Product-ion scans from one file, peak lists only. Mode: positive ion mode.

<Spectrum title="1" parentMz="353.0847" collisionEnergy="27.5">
<mz>353.0846 143.0191 190.9866 245.0509 85.0290 172.9083 112.8962 149.0123 192.0552 232.9964 69.0343 155.0191 127.0393 161.0291</mz>
<intensity>100 5 5 5 4 4 4 4 4 4 3 3 3 3</intensity>
</Spectrum>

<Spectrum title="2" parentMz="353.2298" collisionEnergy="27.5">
<mz>353.2296 335.2178</mz>
<intensity>100 1</intensity>
</Spectrum>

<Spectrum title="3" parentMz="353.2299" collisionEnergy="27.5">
<mz>353.2294 70.1191 135.0441 335.2191 70.1225</mz>
<intensity>100 3 2 2 2</intensity>
</Spectrum>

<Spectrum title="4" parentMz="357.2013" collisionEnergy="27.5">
<mz>357.2012 339.1924 80.9486 98.9756 281.8423 116.9857 146.0764 211.2041 342.9405 352.9137 62.9826 162.9390</mz>
<intensity>100 2 2 2 1 1 1 1 1 1 1 1</intensity>
</Spectrum>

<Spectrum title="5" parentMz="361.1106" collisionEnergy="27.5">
<mz>361.1105 247.0797 265.0779 299.0744</mz>
<intensity>100 6 1 1</intensity>
</Spectrum>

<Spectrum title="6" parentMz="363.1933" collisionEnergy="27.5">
<mz>363.1918 104.9930 317.2093 229.0506</mz>
<intensity>100 33 16 13</intensity>
</Spectrum>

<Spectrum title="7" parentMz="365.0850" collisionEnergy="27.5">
<mz>203.0528 185.0423 217.0561 245.0551 245.0328 217.0376 173.0296 199.0453 121.0167 103.0062 155.0190 101.0090 119.0191 133.0164</mz>
<intensity>100 41 18 18 14 12 12 11 9 7 7 7 7 6</intensity>
</Spectrum>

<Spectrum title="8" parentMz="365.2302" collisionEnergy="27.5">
<mz>365.2300 95.0860 296.2954 80.0502 81.0706 104.9927 121.1014 69.0708 105.0701 109.1017 135.0808 145.1008 203.0540 67.0550</mz>
<intensity>100 1 1 1 1 1 1 1 1 1 1 1 1 1</intensity>
</Spectrum>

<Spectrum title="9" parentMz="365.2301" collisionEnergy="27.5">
<mz>365.2296 203.0533 59.0499 64.9781 185.0423 67.0551 276.8612 284.1770 222.1138 351.9998</mz>
<intensity>100 4 2 1 1 1 1 1 1 1</intensity>
</Spectrum>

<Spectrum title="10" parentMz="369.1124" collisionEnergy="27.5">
<mz>56.9657 369.1122 222.0438 240.0543 178.0540 176.0385 196.0648 204.0332 183.0332 351.1014 201.0436 194.0491 208.0287 165.0228</mz>
<intensity>100 72 70 52 37 20 19 12 8 7 6 6 5 4</intensity>
</Spectrum>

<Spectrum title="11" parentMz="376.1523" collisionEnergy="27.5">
<mz>376.1518 86.0971 215.0527 70.0657 333.2220 137.0596 296.8542 302.1422 71.9209 201.8549</mz>
<intensity>100 2 2 2 1 1 1 1 1 1</intensity>
</Spectrum>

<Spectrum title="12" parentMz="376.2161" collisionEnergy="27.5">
<mz>335.1892 317.1785 353.1997 56.9656 358.2053 128.9860 336.1924 110.9756 146.9964 313.3279 97.9681</mz>
<intensity>100 31 25 20 15 9 7 6 5 4 4</intensity>
</Spectrum>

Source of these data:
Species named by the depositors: Stemona japonica
Instrument: Q Exactive
Project: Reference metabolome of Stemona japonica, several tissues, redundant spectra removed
